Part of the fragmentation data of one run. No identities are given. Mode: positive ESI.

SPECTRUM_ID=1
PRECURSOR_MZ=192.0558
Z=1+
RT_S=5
m/e	int
192.056	32
179.035	91
177.020	29
171.038	85
170.006	22
169.040	635
167.024	116
153.027	146
152.033	32
151.029	999
149.014	100
135.044	22
128.019	92
123.965	48
110.009	26
107.960	99
105.963	21
87.092	46
87.044	52
END

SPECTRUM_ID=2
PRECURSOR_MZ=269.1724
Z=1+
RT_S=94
m/e	int
269.172	999
168.934	55
131.049	56
123.055	99
121.085	77
120.081	53
120.066	67
107.049	101
105.070	60
95.060	57
84.081	107
55.953	43
55.014	49
END

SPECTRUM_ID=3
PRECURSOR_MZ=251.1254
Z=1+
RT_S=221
m/e	int
251.125	999
233.153	29
180.102	29
169.196	23
166.086	31
162.092	33
161.048	21
125.167	23
123.042	28
121.101	37
120.081	53
108.858	23
105.070	28
95.085	25
95.049	25
93.070	34
91.892	32
59.049	27
53.014	17
END

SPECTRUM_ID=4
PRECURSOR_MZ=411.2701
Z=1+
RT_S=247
m/e	int
411.271	999
359.222	68
341.247	75
339.268	74
231.174	77
193.900	63
159.117	88
147.117	96
145.101	63
135.117	127
135.081	77
125.096	75
121.101	100
119.086	76
107.086	76
105.070	62
95.086	75
93.070	79
83.086	62
81.070	79
71.086	71
67.055	83
END

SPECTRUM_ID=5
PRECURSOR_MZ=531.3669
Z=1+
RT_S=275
m/e	int
531.367	999
423.140	51
399.324	96
388.312	56
221.154	73
217.122	55
216.065	52
212.943	60
149.133	106
133.087	51
125.097	71
123.080	61
115.131	55
108.149	51
105.070	58
103.039	64
95.086	103
93.070	61
91.892	87
87.044	77
81.070	71
69.070	69
END

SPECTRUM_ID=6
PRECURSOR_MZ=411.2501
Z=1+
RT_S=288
m/e	int
411.250	999
377.123	22
368.917	18
331.937	19
328.241	16
324.845	19
255.869	17
195.123	42
171.044	17
149.096	20
143.128	18
137.096	19
133.102	24
124.047	18
109.101	22
95.086	48
91.892	20
89.060	34
84.081	27
81.070	30
69.070	34
57.070	26
END

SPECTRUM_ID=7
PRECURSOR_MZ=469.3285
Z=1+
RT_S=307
m/e	int
469.329	999
397.312	74
384.127	81
299.258	139
297.126	84
286.839	68
233.742	67
205.158	83
159.117	83
158.807	67
149.133	91
147.117	69
139.028	66
135.117	150
123.117	84
123.080	109
95.086	112
91.891	137
90.976	156
89.060	135
81.070	74
57.070	84
END

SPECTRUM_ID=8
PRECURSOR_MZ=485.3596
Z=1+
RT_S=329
m/e	int
485.360	999
469.697	39
341.860	27
321.276	52
313.274	33
283.051	30
256.906	26
217.984	34
207.755	27
187.037	38
155.200	25
154.909	24
133.086	30
105.064	24
91.891	65
90.977	62
81.070	45
65.953	23
64.043	22
56.993	21
53.928	37
END

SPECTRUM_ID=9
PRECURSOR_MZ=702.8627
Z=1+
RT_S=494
m/e	int
362.926	128
294.938	39
227.955	33
226.951	999
158.964	518
90.977	483
END

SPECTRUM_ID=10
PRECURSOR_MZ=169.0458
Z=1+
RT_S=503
m/e	int
164.040	110
147.031	111
146.030	999
144.983	66
140.951	91
136.046	156
128.019	381
127.972	72
126.972	164
118.035	443
113.964	104
106.963	72
103.956	62
102.970	75
100.024	174
88.953	510
87.956	76
86.964	185
86.956	309
85.963	163
85.945	105
84.960	653
END

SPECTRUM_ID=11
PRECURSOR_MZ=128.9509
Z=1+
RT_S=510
m/e	int
113.964	691
111.968	52
96.009	33
87.004	999
86.006	75
77.999	412
77.001	29
END

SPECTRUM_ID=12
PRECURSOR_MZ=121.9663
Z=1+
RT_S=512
m/e	int
121.966	76
100.024	26
88.023	261
79.018	999
70.013	500
62.929	54
61.008	51
56.965	272
END

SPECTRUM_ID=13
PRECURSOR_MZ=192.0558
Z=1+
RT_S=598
m/e	int
179.035	90
171.038	112
170.973	40
170.007	40
169.040	465
167.024	56
153.027	123
152.033	63
151.950	71
151.029	999
149.014	151
146.030	56
135.044	43
128.019	489
123.965	164
110.077	45
110.009	135
107.960	211
105.963	68
100.025	47
87.044	49
59.050	78
END

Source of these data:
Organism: Homo sapiens
MS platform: Q Exactive
Preparation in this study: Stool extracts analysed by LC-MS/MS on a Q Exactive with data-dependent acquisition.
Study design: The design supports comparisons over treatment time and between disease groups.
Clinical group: Crohn's disease
Material: feces
Time: week 2
Project: Untargeted Metabolomics Samples UCSD
